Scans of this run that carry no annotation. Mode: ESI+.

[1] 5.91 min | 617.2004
97.030:114 127.144:90 133.082:186 145.106:80 155.091:98 177.111:120 181.038:90 201.172:80 227.132:154 261.105:90 295.212:101 315.164:88 321.298:101 335.169:80 365.119:117 407.205:93 426.126:80 429.344:98 555.224:93 557.305:106 582.342:82 601.376:106 613.892:167 614.323:101 615.000:186 615.353:290 615.403:146 617.199:999

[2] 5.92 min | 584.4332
85.102:26 242.284:999 243.288:186 244.290:27 362.129:180 503.133:40 521.141:21 581.364:47 582.367:35

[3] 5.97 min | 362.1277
105.033:274 163.076:999 164.079:167 179.001:20 215.025:30 301.110:32 362.128:90

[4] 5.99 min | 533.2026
105.033:126 149.061:48 160.992:26 163.075:241 164.080:22 179.002:30 197.013:46 215.023:43 301.110:52 362.129:999 363.131:132 364.128:30 381.102:21 399.112:86 400.116:22 503.138:178 504.140:49 521.149:30

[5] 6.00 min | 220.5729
81.072:45 95.050:33 105.034:999 106.037:156 106.911:33 136.971:41 150.987:24 161.095:30 161.139:27 163.077:429 176.071:35 179.001:177 190.216:36 197.013:314 199.030:27 203.018:24 209.028:106 209.066:226 210.020:36 212.978:68 215.023:317 216.024:108 218.057:47

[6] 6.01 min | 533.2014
105.033:99 163.075:175 179.001:31 197.013:46 215.023:46 301.109:50 362.128:999 363.130:108 364.127:22 399.111:100 503.138:157 504.142:52 521.146:55

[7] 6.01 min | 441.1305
101.072:170 105.033:182 163.076:999 164.078:145 343.154:69

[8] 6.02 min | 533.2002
105.033:121 163.075:195 164.078:31 179.002:31 197.012:56 215.022:37 301.108:54 362.128:999 363.132:116 381.102:27 399.111:88 503.138:139 504.141:45 521.151:77 522.151:25

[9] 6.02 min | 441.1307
100.075:35 101.071:195 105.033:98 163.076:999 164.077:171 343.151:59 438.289:35 438.794:22

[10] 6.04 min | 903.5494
87.046:35 89.059:56 124.078:25 133.085:77 163.113:36 165.094:31 166.088:38 183.101:26 200.097:28 247.210:63 365.139:39 366.139:34 407.202:31 560.343:34 561.339:51 563.347:27 683.391:38 743.394:29 749.444:38 837.656:25 860.043:38 877.482:31 899.588:28 900.109:47 900.514:26 901.072:196 901.565:417 903.541:999

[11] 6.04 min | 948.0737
87.046:49 131.066:35 133.086:93 179.124:32 219.121:36 242.284:37 247.205:57 338.215:38 365.136:29 372.223:28 382.729:28 463.263:44 507.087:41 523.273:55 562.671:28 639.388:49 678.346:29 777.499:41 787.450:28 793.478:62 875.519:29 900.510:34 904.516:35 944.023:28 945.091:201 945.589:220 946.085:120 948.068:999

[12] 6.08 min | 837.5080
89.060:100 121.064:16 124.080:22 131.071:27 133.085:94 144.077:21 165.091:14 166.089:14 175.099:36 177.110:48 221.139:26 247.207:38 248.210:17 265.164:37 287.178:14 291.233:47 309.191:25 407.205:32 451.228:20 495.256:19 794.452:27 794.955:20 833.546:23 834.056:16 834.489:22 835.025:280 835.529:326 837.505:999

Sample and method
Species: Homo sapiens
Mass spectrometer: maXis
Material: feces
Data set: Danone fermentation study
Keywords: fecal, fermentation, fermented foods
